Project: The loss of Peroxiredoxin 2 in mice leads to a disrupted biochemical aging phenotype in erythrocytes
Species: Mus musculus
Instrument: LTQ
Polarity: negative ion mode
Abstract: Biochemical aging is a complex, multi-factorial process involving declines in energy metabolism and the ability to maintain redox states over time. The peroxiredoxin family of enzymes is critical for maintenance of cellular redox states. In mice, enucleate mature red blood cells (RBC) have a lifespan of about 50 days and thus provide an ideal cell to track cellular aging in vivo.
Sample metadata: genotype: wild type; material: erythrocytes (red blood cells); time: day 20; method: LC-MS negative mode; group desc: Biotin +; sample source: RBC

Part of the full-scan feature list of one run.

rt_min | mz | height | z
6.03 | 691.5 | 6.8e3 | -
6.03 | 505.4 | 6.7e3 | -
6.03 | 500.2 | 5.4e3 | -
6.03 | 651.7 | 4.6e3 | -
6.03 | 908.5 | 3.4e3 | -
6.03 | 384.6 | 3.0e3 | -
6.04 | 879.9 | 1.4e4 | -
6.04 | 844.2 | 1.3e4 | -
6.04 | 776.3 | 1.1e4 | -
6.04 | 464.3 | 9.5e3 | -
6.04 | 128.2 | 7.8e3 | -
6.04 | 794.1 | 7.5e3 | -
6.04 | 680.7 | 7.4e3 | -
6.04 | 707.6 | 6.2e3 | -
6.04 | 374.5 | 5.6e3 | -
6.04 | 904.7 | 5.4e3 | -
6.04 | 202.2 | 5.4e3 | -
6.04 | 430.4 | 4.2e3 | -
6.04 | 451.4 | 4.2e3 | -
6.04 | 387.4 | 3.8e3 | -
6.04 | 864.0 | 3.0e3 | -
6.04 | 855.6 | 7.7e3 | -
6.04 | 431.4 | 7.4e3 | -
6.04 | 460.5 | 7.1e3 | -
6.04 | 616.6 | 6.5e3 | -
6.04 | 837.7 | 6.2e3 | -
6.04 | 610.0 | 3.8e3 | -
6.05 | 871.3 | 1.4e4 | 1
6.05 | 506.8 | 1.2e4 | -
6.05 | 883.2 | 1.2e4 | -
6.05 | 792.5 | 1.1e4 | -
6.05 | 210.1 | 1.0e4 | -
6.05 | 877.7 | 9.7e3 | -
6.05 | 398.7 | 9.5e3 | -
6.05 | 842.2 | 7.8e3 | -
6.05 | 778.3 | 7.6e3 | 1
6.05 | 266.3 | 5.2e3 | -
6.05 | 393.5 | 5.2e3 | -
6.05 | 715.6 | 5.2e3 | -
6.05 | 218.2 | 5.0e3 | -
6.05 | 391.7 | 3.8e3 | -
6.05 | 704.8 | 3.7e3 | -
6.05 | 388.2 | 2.2e3 | -
6.06 | 120.2 | 1.2e4 | -
6.06 | 278.3 | 1.1e4 | -
6.06 | 197.2 | 9.0e3 | -
6.06 | 160.2 | 8.9e3 | -
6.06 | 420.3 | 8.7e3 | -
6.06 | 763.8 | 7.5e3 | -
6.06 | 659.0 | 6.7e3 | -
6.06 | 881.0 | 6.6e3 | -
6.06 | 337.3 | 5.6e3 | -
6.06 | 292.3 | 4.3e3 | -
6.06 | 909.7 | 3.2e3 | -
6.06 | 608.5 | 3.1e3 | -
6.06 | 921.2 | 3.0e3 | -
6.06 | 426.5 | 1.9e3 | -
6.06 | 694.4 | 7.3e3 | -
6.06 | 371.1 | 7.0e3 | -
6.06 | 413.2 | 6.8e3 | -
6.06 | 668.0 | 6.2e3 | -
6.06 | 724.6 | 5.1e3 | -
6.06 | 455.5 | 4.6e3 | -
6.06 | 306.3 | 4.5e3 | -
6.06 | 440.5 | 3.2e3 | -
6.07 | 860.1 | 1.4e4 | -
6.07 | 845.4 | 9.9e3 | -
6.07 | 725.3 | 7.4e3 | -
6.07 | 665.6 | 6.0e3 | -
6.07 | 867.2 | 5.2e3 | -
6.07 | 427.3 | 4.8e3 | -
6.07 | 838.1 | 4.0e3 | -
6.07 | 304.3 | 3.5e3 | -
6.07 | 453.5 | 3.5e3 | -
6.07 | 361.3 | 3.4e3 | -
6.07 | 829.3 | 3.2e3 | -
6.07 | 752.5 | 3.1e3 | -
6.08 | 618.6 | 1.4e4 | -
6.08 | 595.5 | 1.0e4 | 1
6.08 | 775.6 | 1.0e4 | 1
6.08 | 452.4 | 5.9e3 | -
6.08 | 443.6 | 5.7e3 | -
6.08 | 734.8 | 4.6e3 | 1
6.08 | 843.2 | 4.5e3 | -
6.08 | 736.9 | 3.8e3 | -
6.08 | 287.2 | 3.7e3 | -
6.08 | 728.5 | 2.7e3 | -
6.09 | 592.6 | 1.0e4 | -
6.09 | 357.2 | 9.4e3 | -
6.09 | 681.0 | 6.2e3 | -
6.09 | 414.1 | 5.7e3 | -
6.09 | 335.5 | 3.2e3 | -
6.09 | 852.4 | 2.9e3 | -
6.09 | 349.6 | 2.8e3 | -
6.09 | 372.7 | 1.4e4 | -
6.09 | 862.2 | 1.2e4 | -
6.09 | 381.4 | 1.2e4 | -
6.09 | 582.3 | 1.0e4 | 1
6.09 | 353.5 | 9.8e3 | -
6.09 | 398.0 | 9.0e3 | -
6.09 | 708.0 | 5.4e3 | -
6.09 | 274.4 | 5.3e3 | -
6.09 | 580.4 | 4.4e3 | -
6.09 | 855.7 | 3.9e3 | -
6.09 | 510.6 | 2.4e3 | -
6.10 | 352.6 | 1.1e4 | -
6.10 | 475.5 | 1.0e4 | -
6.10 | 354.6 | 1.0e4 | -
6.10 | 196.2 | 7.6e3 | -
6.10 | 342.4 | 7.1e3 | -
6.10 | 700.6 | 6.6e3 | -
6.10 | 803.5 | 5.9e3 | -
6.10 | 454.5 | 5.2e3 | -
6.10 | 688.3 | 5.0e3 | -
6.10 | 386.7 | 4.9e3 | -
6.10 | 389.1 | 4.8e3 | -
6.10 | 275.3 | 4.1e3 | -
6.10 | 903.5 | 4.0e3 | -
6.11 | 837.2 | 1.2e4 | -
6.11 | 448.5 | 9.4e3 | -
6.11 | 366.5 | 8.8e3 | -
6.11 | 633.9 | 6.7e3 | -
6.11 | 645.6 | 6.6e3 | -
6.11 | 451.6 | 4.9e3 | -
6.11 | 868.2 | 4.3e3 | -
6.11 | 705.2 | 4.3e3 | -
6.11 | 260.1 | 3.7e3 | -
6.11 | 162.2 | 1.4e4 | -
6.11 | 144.2 | 1.2e4 | -
6.11 | 804.7 | 1.1e4 | -
6.11 | 847.5 | 9.3e3 | -
6.11 | 393.2 | 7.1e3 | -
6.11 | 506.9 | 6.9e3 | -
6.11 | 340.8 | 6.4e3 | -
6.11 | 374.5 | 5.9e3 | -
6.11 | 881.9 | 5.9e3 | -
6.11 | 676.0 | 5.8e3 | -
6.11 | 441.8 | 3.3e3 | -
6.11 | 290.4 | 2.1e3 | -
6.12 | 659.6 | 1.4e4 | -
6.12 | 621.7 | 1.1e4 | -
6.12 | 125.2 | 1.1e4 | -
6.12 | 805.8 | 1.1e4 | -
6.12 | 397.6 | 1.0e4 | -
6.12 | 111.1 | 8.4e3 | -
6.12 | 638.6 | 7.0e3 | -
6.12 | 880.5 | 6.5e3 | -
6.12 | 794.4 | 6.3e3 | -
6.12 | 258.3 | 6.0e3 | -
6.12 | 382.5 | 5.6e3 | -
6.12 | 156.2 | 5.3e3 | -
6.12 | 830.3 | 4.7e3 | -
6.12 | 321.6 | 3.7e3 | -
6.12 | 840.0 | 2.9e3 | -
6.12 | 816.7 | 2.9e3 | -
6.13 | 709.0 | 1.2e4 | 1
6.13 | 595.9 | 8.8e3 | -
6.13 | 464.0 | 6.9e3 | -
6.13 | 666.7 | 6.8e3 | -
6.13 | 508.0 | 6.1e3 | -
6.13 | 421.5 | 5.4e3 | -
6.13 | 908.1 | 4.9e3 | -
6.13 | 903.8 | 4.3e3 | -
6.13 | 786.6 | 4.0e3 | -
6.13 | 424.5 | 3.7e3 | -
6.13 | 651.7 | 3.4e3 | -
6.13 | 929.8 | 2.3e3 | -
6.13 | 711.9 | 2.3e3 | -
6.13 | 127.2 | 1.2e4 | -
6.13 | 330.5 | 1.1e4 | -
6.13 | 506.5 | 1.0e4 | -
6.13 | 413.3 | 6.6e3 | -
6.13 | 555.7 | 6.1e3 | -
6.13 | 387.6 | 5.5e3 | -
6.13 | 838.4 | 5.2e3 | -
6.13 | 707.8 | 5.2e3 | -
6.13 | 708.6 | 4.8e3 | -
6.13 | 679.1 | 4.5e3 | -
6.13 | 594.9 | 3.8e3 | -
6.13 | 826.4 | 2.8e3 | -
6.14 | 888.1 | 8.6e3 | -
6.14 | 842.0 | 8.5e3 | -
6.14 | 863.2 | 7.3e3 | -
6.14 | 692.7 | 6.7e3 | -
6.14 | 706.9 | 5.6e3 | -
6.14 | 218.2 | 4.5e3 | -
6.14 | 383.3 | 4.5e3 | -
6.14 | 710.4 | 4.4e3 | -
6.14 | 536.7 | 4.1e3 | -
6.14 | 294.4 | 3.7e3 | -
6.14 | 240.2 | 3.3e3 | -
6.14 | 370.5 | 2.8e3 | -
6.15 | 901.5 | 8.5e3 | -
6.15 | 732.6 | 7.0e3 | -
6.15 | 174.1 | 6.8e3 | -
6.15 | 338.5 | 6.0e3 | -
6.15 | 701.6 | 6.0e3 | -
6.15 | 422.6 | 5.5e3 | -
6.15 | 371.5 | 5.3e3 | -
6.15 | 681.8 | 3.6e3 | -
